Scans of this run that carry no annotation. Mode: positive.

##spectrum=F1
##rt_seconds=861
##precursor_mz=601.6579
# m/z	Relative intensity
174.9591	0.085
228.1153	0.159
249.0843	0.138
297.1180	0.172
315.2406	0.535
321.0220	0.233
330.3281	0.113
343.1152	0.152
352.8657	0.337
354.1074	0.160
414.7797	0.282
414.9844	1.000
415.2232	0.129
416.1129	0.183
458.2095	0.226
467.0843	0.224
469.1782	0.126
474.3964	0.141
475.0229	0.228
476.0855	0.200
513.1796	0.295
516.3341	0.087
530.1780	0.228
533.2841	0.231
539.1782	0.182
540.2825	0.148
542.7592	0.182
546.1154	0.181
548.0722	0.380
561.2407	0.253
582.3349	0.237
582.6245	0.328
583.0406	0.187
599.2551	0.168
599.4348	0.121
600.0841	0.087

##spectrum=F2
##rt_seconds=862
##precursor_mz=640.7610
# m/z	Relative intensity
269.0844	0.363
286.8658	0.215
297.6782	0.163
310.9593	0.335
326.9593	0.202
336.9593	0.261
345.0228	0.386
371.0213	0.412
385.0840	0.165
411.8975	0.221
412.9903	0.178
422.2717	0.294
428.1473	0.312
470.1478	0.201
513.1471	0.202
553.2747	0.326
557.0217	0.302
578.9634	0.170
580.3988	0.366
583.3342	0.341
593.3337	0.336
595.0842	0.168
595.3199	0.404
601.1157	0.214
605.0849	0.168
605.3064	0.280
606.1187	0.167
606.4939	0.146
609.3344	0.207
620.3657	0.205
622.4845	0.311
622.7160	0.263
623.1685	0.625
623.5849	1.000
638.2832	0.202
638.7125	0.180

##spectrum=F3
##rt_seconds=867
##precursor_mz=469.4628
# m/z	Relative intensity
158.1151	0.046
177.0335	0.085
226.7719	0.074
228.9593	0.182
233.0383	0.258
238.9903	0.096
282.9788	1.000
285.1796	0.185
312.2409	0.135
327.0218	0.093
337.9593	0.165
354.8587	0.042
359.0527	0.086
365.0534	0.164
368.0913	0.374
368.2072	0.213
395.2091	0.112
409.4901	0.129
410.1775	0.156
423.0206	0.301
427.0218	0.155
429.1776	0.133
450.8340	0.081
451.2633	0.365
452.1087	0.391
467.4890	0.047

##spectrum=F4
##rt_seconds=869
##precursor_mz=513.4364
# m/z	Relative intensity
197.9279	0.124
226.9808	0.090
228.7720	0.241
255.9932	0.154
283.0690	0.496
284.1768	0.057
289.9279	0.107
326.1463	0.072
326.9697	1.000
328.1029	0.237
364.9905	0.110
401.2405	0.069
408.7287	0.086
411.9915	0.101
417.1155	0.254
443.1465	0.083
451.2093	0.056
454.4907	0.045
466.0220	0.120
467.0870	0.251
467.4984	0.065
471.1888	0.237
478.8655	0.099
493.3017	0.178
494.1052	0.219
494.8658	0.084
495.2842	0.508
495.7229	0.065
496.0573	0.099
496.2683	0.252

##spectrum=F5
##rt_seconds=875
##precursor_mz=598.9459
# m/z	Relative intensity
177.0218	0.130
221.0217	0.109
243.2097	0.088
261.0206	0.052
308.9165	0.146
312.1137	0.071
314.9901	0.103
325.1786	0.125
327.0128	0.445
342.8645	0.053
343.2158	0.057
343.9912	0.082
350.9586	0.067
358.2094	0.494
370.8969	0.078
371.1505	0.154
395.9886	0.065
403.1779	0.182
415.0534	1.000
436.0921	0.266
444.0200	0.062
451.9289	0.059
495.2405	0.297
515.1460	0.110
520.2175	0.054
534.2089	0.123
550.2733	0.123
552.2712	0.175
552.9449	0.132
580.3025	0.370
582.4911	0.200
596.2094	0.074
596.5275	0.065

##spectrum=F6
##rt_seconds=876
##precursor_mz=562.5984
# m/z	Relative intensity
252.1468	0.330
274.0217	0.490
282.0844	0.483
292.9282	0.367
344.9905	0.545
365.1779	0.544
383.0532	0.440
387.1170	0.960
402.9382	0.366
420.0540	1.000
431.0530	0.646
437.2097	0.394
471.1784	0.256
472.1781	0.587
474.4654	0.248
474.8086	0.313
475.3821	0.864
475.8268	0.314
476.0933	0.638
476.2875	0.367
480.1178	0.399
481.2404	0.553
493.0841	0.378
494.2135	0.823
515.0532	0.418
515.2421	0.667
516.9194	0.402
517.1713	0.994
518.1785	0.605
519.0530	0.807
527.1788	0.286
532.3348	0.314
542.3346	0.501
544.3052	0.652
559.0626	0.282
560.2920	0.663

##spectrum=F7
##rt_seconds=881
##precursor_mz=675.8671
# m/z	Relative intensity
281.0842	0.063
282.1466	0.055
283.2688	0.084
284.1782	0.060
284.8951	0.216
329.0530	0.061
335.8973	0.069
389.0244	1.000
389.9477	0.163
390.1306	0.041
391.0309	0.097
401.0135	0.115
404.9291	0.053
418.9875	0.704
419.9264	0.094
421.0187	0.103
436.1780	0.045
459.0532	0.057
523.2433	0.061
541.2139	0.445
541.4076	0.052
542.2671	0.451
543.6533	0.097
563.3050	0.087
591.3817	0.049
607.3341	0.043
645.3707	0.131
656.3897	0.161
657.3780	0.269
658.4008	0.221
659.3656	0.056

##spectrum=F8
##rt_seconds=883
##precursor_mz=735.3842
# m/z	Relative intensity
385.1428	0.337
386.1108	0.094
501.2175	0.931
502.1669	0.498
503.2377	0.082
517.1561	0.095
518.7345	0.040
519.2040	0.560
519.9756	0.109
520.2767	0.101
521.3759	0.044
652.2372	0.055
653.3165	1.000
653.8117	0.074
654.3055	0.582
655.1441	0.057

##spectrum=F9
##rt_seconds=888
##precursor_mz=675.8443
# m/z	Relative intensity
283.1154	0.107
310.0814	0.325
311.0720	0.245
332.9283	0.196
335.9872	0.151
336.9973	0.174
337.1819	0.122
350.0532	0.285
353.9819	0.131
388.9207	0.308
389.9864	0.249
407.0529	0.144
419.0262	0.326
420.8653	0.124
429.8157	0.249
434.1156	0.141
453.3040	0.143
459.0847	0.109
460.2355	0.355
479.2866	0.282
480.0840	0.107
495.1466	0.136
505.3027	0.133
515.2893	0.208
529.3367	0.163
541.2415	1.000
542.3123	0.263
543.1469	0.194
549.5961	0.140
555.2001	0.177
561.7427	0.131
606.2714	0.138
628.4345	0.402
656.3268	0.294
657.2415	0.152
673.4935	0.123

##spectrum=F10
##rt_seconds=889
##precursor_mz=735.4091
# m/z	Relative intensity
269.1467	0.089
281.2406	0.118
311.0983	0.055
354.7318	0.042
361.9909	0.063
385.0714	0.101
386.2120	0.072
389.9906	0.109
435.9603	0.079
458.9598	0.074
481.2100	0.096
501.1720	0.138
502.1353	0.386
516.1466	0.046
519.6150	0.056
520.1085	0.151
552.3050	0.057
569.2717	0.049
571.0841	0.066
575.3661	0.059
615.3698	0.048
616.4224	0.059
625.2407	0.124
636.3370	0.058
653.1481	0.123
653.4222	0.283
654.2333	1.000
655.4561	0.123
665.5312	0.066
676.4917	0.051
688.0544	0.094
715.3799	0.062
733.4101	0.053

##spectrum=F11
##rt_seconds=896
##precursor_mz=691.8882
# m/z	Relative intensity
255.1158	0.419
269.0840	0.351
283.0220	0.458
310.1467	0.505
349.9898	0.390
368.9291	0.367
377.0825	0.148
424.9598	0.232
463.1432	0.061
466.0842	0.504
477.5517	0.211
489.2101	0.325
564.1176	0.173
564.3979	1.000
578.3345	0.225
603.0517	0.133
612.3654	0.471
639.3922	0.053
647.3556	0.147
649.2097	0.311
657.3968	0.318
666.3616	0.086
686.4308	0.392
689.3964	0.265

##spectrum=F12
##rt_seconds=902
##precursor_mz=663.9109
# m/z	Relative intensity
495.1744	0.333
496.1821	0.184
551.2384	0.950
552.2103	0.337
607.3234	1.000
608.2693	0.206

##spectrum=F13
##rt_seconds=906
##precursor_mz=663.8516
# m/z	Relative intensity
495.1801	0.313
496.1967	0.247
551.2594	0.908
552.2346	0.317
607.3497	1.000
608.2788	0.238

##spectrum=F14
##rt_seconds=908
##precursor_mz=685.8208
# m/z	Relative intensity
196.0823	0.110
210.9592	0.713
218.0206	0.135
427.9272	0.152
428.9590	0.422
441.0912	0.363
496.1892	0.136
515.1886	0.364
519.5217	0.590
550.6156	0.542
574.4633	0.069
611.1419	0.072
618.1782	1.000
622.0513	0.188
629.2729	0.285
640.1273	0.234
640.3469	0.069
665.6158	0.373
666.0892	0.369
666.8023	0.081
668.4280	0.445
682.3347	0.341
682.5594	0.278
683.3439	0.758

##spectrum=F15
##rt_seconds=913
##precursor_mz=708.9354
# m/z	Relative intensity
551.2906	0.049
607.3884	0.395
608.3507	0.187
663.4175	1.000
664.3197	0.363

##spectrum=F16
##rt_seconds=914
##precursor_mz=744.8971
# m/z	Relative intensity
607.2686	0.110
663.4119	1.000
664.4030	0.355
665.3748	0.092

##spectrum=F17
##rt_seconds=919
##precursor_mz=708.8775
# m/z	Relative intensity
551.2847	0.042
607.3306	0.345
608.3416	0.179
663.3965	1.000
664.3511	0.412

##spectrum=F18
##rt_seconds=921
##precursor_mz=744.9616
# m/z	Relative intensity
607.2976	0.093
608.2618	0.052
663.4039	1.000
664.4146	0.306
665.4424	0.186
725.3353	0.061

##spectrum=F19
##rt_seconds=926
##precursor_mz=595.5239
# m/z	Relative intensity
183.8364	0.371
199.1166	0.220
242.8326	0.090
309.1467	0.290
335.0843	0.120
346.9910	0.314
349.1782	0.250
353.2712	0.127
385.0218	0.633
435.0528	0.166
443.1469	0.321
451.2413	0.209
509.1162	0.153
511.0528	0.269
511.2855	0.054
512.8098	0.214
519.4288	0.564
527.3546	0.367
528.6476	0.112
531.3022	0.121
547.1704	0.765
547.6438	0.202
548.0912	0.045
549.1469	0.138
549.9589	0.146
576.5533	0.242
576.8110	0.191
577.0830	1.000
577.4144	0.561
578.4279	0.178

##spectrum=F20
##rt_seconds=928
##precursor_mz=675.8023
# m/z	Relative intensity
199.2088	0.135
217.0218	0.438
252.8969	0.144
255.1153	0.155
281.0840	0.143
283.1469	0.203
284.8966	0.133
321.8652	0.148
335.9793	1.000
341.0838	0.173
349.9650	0.339
378.8027	0.148
392.9788	0.640
400.1470	0.582
414.8367	0.140
418.9279	0.156
447.0063	0.432
459.0594	0.222
498.2091	0.147
517.2829	0.722
545.3949	0.551
563.2623	0.314
573.2100	0.176
589.2957	0.220
591.1153	0.151
593.3025	0.172
602.2404	0.208
607.3033	0.225
609.3345	0.125
614.4908	0.159
616.3345	0.253
632.4091	0.149
637.5173	0.138
649.4913	0.186
656.2549	0.244
657.2086	0.160

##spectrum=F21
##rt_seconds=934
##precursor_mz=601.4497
# m/z	Relative intensity
170.9277	0.065
238.9904	0.259
240.9593	0.171
269.1782	0.111
283.1912	0.474
286.2405	0.062
294.2092	0.094
297.0514	0.056
299.7100	0.155
308.9944	0.142
311.2406	0.108
316.9586	0.104
345.1463	0.078
348.9591	1.000
349.9670	0.132
369.1781	0.149
369.8373	0.134
370.9746	0.669
399.9904	0.069
414.0590	0.196
415.0511	0.511
416.0007	0.264
472.1162	0.104
483.4281	0.104
497.1467	0.111
529.3093	0.239
530.3660	0.053
532.2371	0.200
534.3036	0.120
537.2675	0.122
543.2462	0.048
551.2407	0.089
575.3027	0.091
583.7092	0.247
585.1207	0.185
599.4168	0.164

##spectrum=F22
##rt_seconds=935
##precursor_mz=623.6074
# m/z	Relative intensity
192.9591	0.229
223.9590	0.170
299.0838	0.206
300.7722	0.210
322.9908	0.218
362.8965	0.177
374.9608	0.218
385.0527	0.174
412.9908	0.196
463.2122	0.177
465.2092	0.188
471.3032	0.224
494.3338	0.171
511.1765	0.244
512.1161	0.185
519.3859	0.233
521.0538	0.464
529.4276	0.143
535.0215	0.181
539.1384	0.672
547.1705	0.290
559.3963	0.188
559.5876	0.289
560.2721	0.342
562.9949	0.123
577.1479	0.145
577.5245	0.183
577.7161	0.170
578.3667	0.158
581.2100	0.203
604.1156	0.106
604.5110	0.389
605.4911	0.180
606.5220	0.190
607.4907	0.296
621.4178	1.000

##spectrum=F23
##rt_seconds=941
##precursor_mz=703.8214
# m/z	Relative intensity
284.9240	0.137
315.0532	0.051
363.9237	0.052
374.9284	0.043
388.9941	0.323
390.0046	0.238
419.0495	0.434
419.9783	0.167
435.1855	0.058
477.1465	0.061
503.0538	0.043
539.2104	0.062
543.4591	0.052
559.1468	0.108
569.2981	1.000
570.1475	0.159
570.3921	0.196
571.2096	0.044
635.2720	0.048
643.5841	0.041
673.3203	0.090
674.4600	0.047
685.3716	0.150
686.2817	0.065
701.4565	0.138

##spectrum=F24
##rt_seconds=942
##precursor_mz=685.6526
# m/z	Relative intensity
196.0071	0.129
199.0219	0.058
270.9278	0.062
308.9591	0.087
337.1165	0.062
338.7397	0.076
354.8522	0.052
428.8502	0.106
431.1155	0.138
473.2424	0.174
493.0854	0.052
513.0532	0.060
515.1785	0.120
532.3344	0.211
541.0533	0.126
545.0956	0.229
571.2719	0.128
571.5347	0.052
581.3032	0.144
601.4908	0.158
611.2416	0.062
617.5464	1.000
618.4318	0.114
619.9055	0.176
625.1528	0.074
638.3972	0.070
639.9589	0.106
640.2114	0.261
640.4169	0.222
641.2544	0.124
656.3969	0.110
667.4060	0.244
667.5388	0.053
668.2841	0.087
683.1821	0.072
683.3831	0.206

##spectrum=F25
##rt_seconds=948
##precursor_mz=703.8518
# m/z	Relative intensity
197.0837	0.109
198.1152	0.113
263.9424	0.109
264.7405	0.115
309.1848	0.212
388.8394	0.180
389.0048	0.143
389.8969	0.111
400.8969	0.118
418.9437	0.306
419.2857	0.139
458.9455	0.346
467.1153	0.153
476.0529	0.107
485.1808	0.453
492.2401	0.117
503.1418	0.842
517.1489	0.165
531.3026	0.125
557.1783	0.161
571.2168	0.117
572.3379	0.115
573.2086	0.136
590.3346	0.397
591.5845	0.361
622.3039	0.212
629.3980	0.106
644.4798	0.284
655.4592	0.178
656.3969	0.150
658.3963	0.191
685.2447	0.392
685.4240	0.271
686.5532	0.201
687.4479	0.454
701.3630	1.000

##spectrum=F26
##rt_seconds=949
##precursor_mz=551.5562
# m/z	Relative intensity
212.9900	0.262
228.8342	0.310
230.9282	0.293
233.0527	0.251
247.0538	0.336
260.1141	0.138
260.9594	0.708
271.0212	0.138
279.1138	0.161
296.2710	0.403
296.9902	0.258
297.2155	0.229
298.2578	0.854
299.2404	0.361
300.2716	0.491
308.1168	0.287
322.0529	0.676
341.2719	0.185
377.0218	0.265
392.9280	0.435
394.1467	0.330
414.1785	0.249
416.9591	0.359
425.0840	0.581
463.1350	0.520
463.4583	0.567
466.8724	0.232
476.3971	0.197
477.3352	0.511
483.0531	0.296
503.3030	0.455
505.1414	1.000
533.0273	0.718
533.1771	0.257
534.1654	0.280
535.2726	0.574

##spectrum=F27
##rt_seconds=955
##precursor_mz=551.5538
# m/z	Relative intensity
199.1274	0.582
222.9587	0.135
236.2094	0.460
242.0529	0.271
248.1779	0.214
255.0219	0.232
270.9282	0.162
296.0227	0.238
298.1413	0.835
299.3721	0.148
313.8971	0.159
339.0218	0.142
348.9597	0.219
365.1479	0.131
385.2086	0.147
392.9594	0.132
398.9902	0.180
412.6777	0.181
415.1154	0.494
422.8969	0.378
433.0532	0.133
439.0866	0.233
450.1530	0.536
463.1909	1.000
478.2403	0.199
506.1472	0.257
513.9597	0.361
518.3654	0.208
520.2727	0.251
523.1472	0.146
530.8652	0.385
531.4900	0.153
532.3026	0.202
533.0842	0.339
534.3386	0.184
535.3353	0.197

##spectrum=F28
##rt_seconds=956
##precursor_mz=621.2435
# m/z	Relative intensity
175.0172	0.097
225.0841	0.087
233.0535	0.107
245.0530	0.210
256.9278	0.222
258.8960	0.062
277.0539	0.113
305.1158	0.184
321.0217	0.088
335.9288	0.067
358.9278	0.085
361.0221	0.282
400.9592	0.392
409.1156	0.109
435.2717	0.232
437.0034	0.113
457.2067	0.167
461.1467	0.174
465.0895	0.150
481.1782	0.123
522.3035	0.079
535.3336	0.089
537.0847	0.239
551.2175	0.306
554.5841	0.175
558.3073	0.332
564.5211	0.078
575.2870	0.232
576.9647	0.323
602.4009	0.311
602.5533	0.078
603.2380	1.000
604.0947	0.182
604.4360	0.081
605.2407	0.531
619.4488	0.925

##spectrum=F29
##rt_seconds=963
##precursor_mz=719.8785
# m/z	Relative intensity
255.0545	0.169
281.1338	0.201
295.2093	0.088
297.1461	0.300
325.0843	0.269
349.9281	0.329
367.0215	0.247
372.8494	0.120
437.2390	0.092
447.0219	0.141
480.9594	0.104
493.8987	0.156
503.1145	0.084
536.2094	0.193
576.4271	0.108
590.3656	1.000
599.3983	0.082
613.4599	0.421
616.8962	0.176
633.2696	0.094
634.1476	0.127
635.4459	0.345
637.1471	0.133
643.4163	0.209
649.2736	0.197
652.4276	0.088
659.4914	0.135
670.3007	0.072
672.2825	0.360
673.2212	0.295
673.4325	0.359
673.9316	0.109
677.3349	0.220
682.1782	0.494
699.2088	0.120
703.4612	0.078

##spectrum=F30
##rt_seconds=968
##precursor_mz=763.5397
# m/z	Relative intensity
268.0531	0.047
529.3033	0.062
544.3656	0.047
546.3033	0.049
549.2409	0.055
561.3259	0.097
562.0130	0.093
643.3970	0.046
658.2406	0.129
663.2564	0.049
664.3661	0.050
679.5770	0.087
681.1789	0.102
681.4531	0.142
682.0179	0.352
682.4354	1.000
682.9678	0.046
683.3447	0.600
684.1154	0.044

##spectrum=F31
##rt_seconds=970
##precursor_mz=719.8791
# m/z	Relative intensity
256.0822	0.124
280.9908	0.252
323.2357	0.092
324.0827	0.116
338.2406	0.390
389.2214	0.618
397.1416	0.594
447.0841	0.288
459.0519	0.155
463.0830	0.170
496.2410	0.500
497.2716	0.275
503.2094	1.000
507.3039	0.347
546.3652	0.193
555.3073	0.100
571.4597	0.278
575.3970	0.531
576.2917	0.288
579.5850	0.427
606.1472	0.203
630.5530	0.240
635.4925	0.179
640.3657	0.417
649.2722	0.605
672.2719	0.264
673.5845	0.559
674.1778	0.627
699.3033	0.293
699.6812	0.311
700.4593	0.282
700.6812	0.490
717.3961	0.248

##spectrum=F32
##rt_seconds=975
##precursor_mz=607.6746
# m/z	Relative intensity
226.8648	0.052
227.0541	0.333
255.1725	0.211
258.9280	0.230
269.0844	0.085
283.2406	0.082
292.9276	0.054
308.8950	0.078
320.8968	0.099
333.1164	0.104
349.0218	0.078
352.9598	0.233
393.1469	0.190
429.1790	0.122
433.0526	0.099
436.9590	0.086
437.9590	0.049
443.1790	0.140
447.2091	0.200
457.0229	0.172
486.1781	0.051
495.1554	1.000
496.0846	0.238
540.3646	0.053
544.3969	0.204
546.2107	0.116
551.1935	0.514
551.6855	0.062
561.1448	0.047
561.4944	0.047
565.3043	0.202
566.1154	0.070
588.4902	0.121
589.2114	0.442
594.3651	0.078
605.3807	0.628

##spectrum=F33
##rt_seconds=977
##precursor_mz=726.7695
# m/z	Relative intensity
240.8966	0.051
251.1006	0.056
413.1792	0.064
414.1629	0.131
441.0839	0.058
447.0397	0.094
453.2090	0.041
471.0843	0.074
510.2091	0.054
514.2720	0.044
515.4594	0.083
561.1261	0.097
641.2117	0.066
642.3249	0.058
659.3597	0.052
663.1779	0.048
663.9280	0.143
681.1559	0.312
681.4194	1.000
682.0386	0.275
682.4380	0.389
694.1156	0.053
724.4283	0.116

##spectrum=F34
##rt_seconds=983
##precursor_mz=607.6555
# m/z	Relative intensity
213.0912	0.140
227.0918	0.435
236.7719	0.170
255.1042	1.000
256.0353	0.292
256.9902	0.065
269.1157	0.085
270.2085	0.052
284.1152	0.065
310.9650	0.204
314.1759	0.043
331.1468	0.271
370.1163	0.153
375.1473	0.135
393.1628	0.046
426.0530	0.046
432.8032	0.211
449.1810	0.361
450.1093	0.117
475.1725	0.215
488.0922	0.195
495.0027	0.225
515.4589	0.066
524.2104	0.056
530.5214	0.044
547.3351	0.075
551.2093	0.056
552.1152	0.055
560.1929	0.292
563.0840	0.050
564.5531	0.168
572.2090	0.106
590.7101	0.057
605.3435	0.422
605.4852	0.196
605.6489	0.169

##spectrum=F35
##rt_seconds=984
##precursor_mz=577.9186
# m/z	Relative intensity
214.8654	0.224
227.1155	0.228
247.0597	0.250
252.0841	0.172
269.0538	0.206
276.9323	0.576
283.0541	0.224
284.2894	0.165
293.0221	0.114
294.9914	0.133
307.1780	0.199
321.0219	0.148
323.0217	0.142
330.9279	0.123
334.0841	0.205
354.9903	0.252
393.9676	0.151
396.9279	0.174
406.1026	0.332
448.0228	0.239
461.2096	0.276
466.5232	0.197
467.0220	0.671
507.1163	0.132
530.7722	0.251
530.9974	0.202
531.2476	0.193
558.9478	0.303
559.3149	0.703
560.3094	0.582
561.2976	0.407
562.2402	0.140
564.2416	0.377
575.2430	1.000
575.4369	0.459
576.4081	0.370

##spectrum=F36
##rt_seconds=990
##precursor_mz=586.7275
# m/z	Relative intensity
474.2033	0.795
475.1821	0.316
530.2581	1.000
531.2443	0.287

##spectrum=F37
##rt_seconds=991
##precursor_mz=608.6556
# m/z	Relative intensity
199.0531	0.386
226.9862	0.487
284.1470	0.854
290.9264	0.099
297.3038	0.162
320.7106	0.206
320.9952	0.254
351.2711	0.153
375.8012	0.115
414.1761	0.095
437.0483	0.058
442.7747	0.741
476.2366	0.055
476.7096	0.091
486.1789	0.231
493.1469	0.437
495.0827	0.626
496.0351	0.386
523.2095	0.699
524.2063	0.046
524.9941	0.077
526.3008	0.122
527.2369	0.858
539.3344	0.303
551.3354	0.189
560.3342	0.222
565.4598	0.402
566.5220	0.290
569.3020	0.137
572.3070	0.436
588.3660	0.201
590.0780	0.262
590.3513	0.630
591.3348	0.315
593.3344	0.419
606.3408	1.000

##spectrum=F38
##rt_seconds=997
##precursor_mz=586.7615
# m/z	Relative intensity
371.0239	0.151
474.1239	0.708
475.1468	0.248
530.2487	1.000
531.1938	0.140

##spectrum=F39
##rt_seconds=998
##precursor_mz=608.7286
# m/z	Relative intensity
185.0353	0.484
226.9279	0.515
255.1120	0.061
292.9906	0.390
331.7360	0.045
345.0532	0.457
348.9590	0.106
354.8475	0.967
379.2089	0.132
417.8326	0.170
433.2404	0.238
442.8647	0.080
445.2402	0.113
454.1459	0.073
464.1778	0.224
477.0828	0.099
479.1456	0.138
484.1782	0.190
510.0840	0.388
518.3033	0.483
525.0540	0.139
532.8967	0.416
546.7711	0.148
547.0059	0.159
550.5596	0.090
551.1389	1.000
551.6360	0.201
579.3669	0.188
588.4286	0.080
591.3032	0.395
606.1180	0.283
606.5178	0.086

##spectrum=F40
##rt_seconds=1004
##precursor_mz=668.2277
# m/z	Relative intensity
376.9232	0.055
396.2088	0.099
411.9270	0.088
419.1470	0.322
419.9279	0.217
426.9548	0.043
487.0528	0.373
497.1550	0.249
511.1471	0.418
513.0214	0.153
515.9910	0.419
531.2045	0.042
558.1451	0.074
586.4280	0.494
586.9606	0.243
587.3521	1.000
587.5342	0.384
610.2406	0.653
620.7428	0.526
621.2443	0.159
621.5284	0.203
622.4291	0.460
622.6274	0.172
648.4282	0.049
649.0574	0.148
649.3386	0.306
650.5800	0.050
665.8061	0.120
666.4879	0.075

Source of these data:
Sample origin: Fungi
MS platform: amaZon X
Preparation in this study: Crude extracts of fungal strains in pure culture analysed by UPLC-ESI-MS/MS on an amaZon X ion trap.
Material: crude extract of pure fungal culture
Setting: root endosphere isolate
Method: UPLC-ESI-MS/MS, amaZon X
Data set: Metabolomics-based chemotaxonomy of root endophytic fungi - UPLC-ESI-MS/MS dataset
